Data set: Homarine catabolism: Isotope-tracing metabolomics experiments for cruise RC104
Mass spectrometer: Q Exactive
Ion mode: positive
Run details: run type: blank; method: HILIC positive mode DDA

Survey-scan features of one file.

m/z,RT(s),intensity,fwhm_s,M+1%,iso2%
161.9871,657,7.3e3,9,-,-
176.0916,657,5.4e3,10,-,-
290.9297,658,1.8e4,44,-,-
354.0882,658,9.4e3,31,-,-
760.0271,658,7.4e3,11,-,-
91.5428,658,6.3e3,12,-,-
187.9776,658,5.3e3,15,-,-
200.9620,660,2.5e4,97,-,-
160.0177,660,1.9e4,34,-,-
279.9496,660,1.0e4,28,-,-
216.9394,660,7.8e3,13,-,-
176.9914,661,2.1e4,37,-,-
295.9270,661,1.6e4,33,-,-
213.9811,661,1.6e4,33,-,-
159.1490,661,1.5e4,15,-,-
303.9094,661,1.2e4,26,-,-
305.9001,661,9.6e3,25,-,-
210.0582,661,6.8e3,14,-,-
159.9354,661,5.4e3,10,-,-
143.1541,662,2.1e4,262,-,-
267.9263,662,1.4e4,15,-,-
315.8796,662,1.3e4,22,-,-
117.1024,662,7.7e3,11,-,-
128.0706,662,6.1e3,11,-,-
265.9292,664,2.0e4,13,-,-
250.9064,664,1.7e4,17,-,-
202.0405,664,1.6e4,76,-,-
145.0009,664,1.5e4,36,-,-
275.9553,664,1.3e4,34,-,-
383.8518,664,1.3e4,23,-,-
385.8489,664,1.2e4,19,-,-
401.8263,664,1.2e4,9,-,-
277.9059,664,9.1e3,18,-,-
157.9384,664,8.5e3,15,-,-
311.8854,664,8.4e3,14,-,-
317.8767,664,8.0e3,21,-,-
236.9260,664,7.1e3,14,-,-
179.0635,664,5.7e3,17,-,-
252.9035,665,2.6e4,18,-,-
301.9058,665,2.5e4,25,-,-
313.8824,665,1.7e4,7,-,-
296.8817,665,1.7e4,17,-,-
303.9030,665,1.7e4,25,-,-
299.9086,665,1.5e4,36,-,-
292.8873,665,1.5e4,24,-,-
144.0042,665,1.3e4,44,-,-
214.9423,665,1.2e4,37,-,-
310.8621,665,1.0e4,13,-,-
254.9006,665,9.6e3,17,-,-
236.0737,665,9.0e3,69,-,-
102.0552,665,8.0e3,14,-,-
179.1622,665,7.3e3,18,-,-
298.8790,665,6.6e3,10,-,-
163.0114,665,6.2e3,25,-,-
305.9065,667,1.9e4,25,-,-
277.9524,667,1.6e4,22,-,-
216.9629,667,1.5e4,18,-,-
399.8292,667,1.1e4,10,-,-
260.9526,667,1.0e4,10,-,-
202.9592,667,8.9e3,14,-,-
232.9404,668,1.3e4,11,-,-
261.9838,668,1.2e4,24,-,-
80.9484,668,1.2e4,44,-,-
274.9532,668,1.1e4,9,-,-
262.9498,668,1.1e4,15,-,-
258.9846,668,9.5e3,6,-,-
112.0759,668,6.7e3,13,-,-
190.0497,668,6.6e3,8,-,-
300.1312,670,2.4e4,19,38,-
216.9715,670,2.1e4,11,-,-
199.9976,670,1.9e4,9,-,-
286.9762,670,1.9e4,15,-,-
242.9866,670,1.9e4,14,-,-
256.9871,670,1.8e4,6,-,-
217.0073,670,1.4e4,18,-,-
288.9734,670,1.2e4,10,-,-
230.2476,670,1.0e4,115,-,-
109.1014,670,6.7e3,13,-,-
153.0900,671,2.6e4,8,-,-
117.1136,671,1.9e4,5,-,-
257.1526,671,1.1e4,28,-,-
146.0810,671,6.2e3,10,-,-
65.0267,671,5.7e3,11,-,-
398.9670,672,1.4e4,102,-,-
180.0768,672,1.3e4,21,-,-
101.0349,672,5.7e3,8,-,-
123.0654,674,1.0e4,23,-,-
142.1225,674,8.1e3,24,-,-
184.1807,674,6.3e3,10,-,-
150.0266,674,6.2e3,27,-,-
284.1965,675,2.3e4,96,-,-
126.0219,675,1.4e4,21,-,-
162.9843,675,1.4e4,47,-,-
117.0548,675,1.2e4,14,-,-
181.0693,675,9.7e3,13,-,-
165.0508,675,9.5e3,45,-,-
280.0019,675,9.4e3,11,-,-
208.1694,675,8.7e3,31,-,-
352.2591,675,8.6e3,7,-,-
416.9775,675,7.8e3,6,-,-
295.9779,675,7.8e3,7,-,-
170.0269,675,6.7e3,10,-,-
414.9446,675,6.0e3,10,-,-
209.0477,677,2.3e4,20,-,-
279.0010,677,1.6e4,102,-,-
83.0657,677,1.2e4,27,-,-
160.0124,677,1.1e4,44,-,-
164.6117,677,1.1e4,24,-,-
244.2018,677,9.7e3,25,-,-
206.1021,677,9.6e3,60,-,-
123.1123,677,9.0e3,61,-,-
82.0531,677,8.8e3,73,-,-
329.9638,677,8.2e3,30,-,-
236.9532,677,7.8e3,7,-,-
185.0770,677,7.0e3,9,-,-
256.1653,677,5.9e3,10,-,-
413.9959,677,5.2e3,11,-,-
438.9973,678,1.6e4,142,-,-
123.3941,678,1.3e4,23,-,-
163.5244,678,1.2e4,52,-,-
188.9910,678,9.6e3,38,-,-
294.9786,678,8.3e3,21,-,-
136.0618,678,8.0e3,38,-,-
454.9601,678,7.0e3,42,-,-
671.8630,678,6.9e3,11,-,-
426.9479,678,6.8e3,11,-,-
138.0273,680,2.7e4,188,-,-
158.1650,680,2.0e4,50,-,-
498.9498,680,1.4e4,116,-,-
168.0253,680,1.4e4,52,-,-
230.0176,680,1.2e4,8,-,-
116.1071,680,1.1e4,61,-,-
280.9985,680,1.1e4,121,-,-
186.9607,680,1.0e4,35,-,-
303.1181,680,9.0e3,11,-,-
275.0906,680,9.0e3,57,-,-
499.9508,680,8.4e3,16,-,-
62.9824,680,7.2e3,20,-,-
186.1964,680,6.8e3,20,-,-
354.9773,680,6.8e3,14,-,-
146.0923,680,6.7e3,13,-,-
129.1387,680,6.7e3,11,-,-
440.9949,680,6.1e3,14,-,-
224.1644,680,5.9e3,10,-,-
127.0866,681,9.9e3,203,-,-
107.0606,681,9.5e3,83,-,-
184.0749,681,9.2e3,42,-,-
222.1122,681,7.9e3,33,-,-
147.0738,681,7.3e3,11,-,-
98.9845,681,6.4e3,11,-,-
123.0315,682,2.6e4,8,-,-
179.0538,682,2.2e4,132,-,-
194.0774,682,1.4e4,17,-,-
83.0561,682,1.0e4,20,-,-
158.0964,682,9.4e3,27,-,-
288.9998,682,8.9e3,41,-,-
558.9171,682,8.6e3,28,-,-
116.1265,682,8.6e3,17,-,-
224.9872,682,8.3e3,20,-,-
179.1622,682,6.8e3,9,-,-
209.0701,682,6.0e3,20,-,-
234.0693,684,1.6e4,14,-,-
198.0170,684,9.4e3,21,-,-
184.1443,684,8.9e3,38,-,-
101.0349,684,6.4e3,31,-,-
439.9936,685,1.8e4,86,-,-
164.0335,685,8.6e3,13,-,-
500.9474,685,7.8e3,21,-,-
315.0034,685,7.7e3,23,-,-
128.1433,685,7.6e3,21,-,-
99.9877,685,7.0e3,21,-,-
164.1775,685,7.0e3,16,-,-
184.1806,685,6.9e3,7,-,-
122.9685,685,6.8e3,14,-,-
112.0507,685,6.0e3,9,-,-
212.9382,685,5.9e3,21,-,-
143.0549,687,2.3e4,201,-,-
201.0011,687,1.6e4,26,-,-
225.9838,687,9.4e3,17,-,-
512.8947,687,8.9e3,17,-,-
243.0162,687,8.4e3,83,-,-
131.0815,687,8.0e3,84,-,-
384.4024,687,6.9e3,15,-,-
128.1182,687,6.9e3,11,-,-
355.3677,687,6.8e3,56,-,-
270.1479,687,6.7e3,16,-,-
112.0871,687,6.5e3,32,-,-
209.0518,688,2.1e4,45,-,-
185.0258,688,1.7e4,108,-,-
649.8811,688,1.0e4,47,-,-
256.1652,688,8.1e3,24,-,-
390.9391,688,7.9e3,17,-,-
75.0940,688,7.2e3,16,-,-
143.0664,688,6.8e3,35,-,-
229.9496,688,5.6e3,27,-,-
259.0079,689,1.7e4,42,-,-
106.0378,689,1.2e4,61,-,-
415.9811,689,1.1e4,92,-,-
138.0661,689,1.1e4,33,-,-
434.9291,689,1.0e4,42,-,-
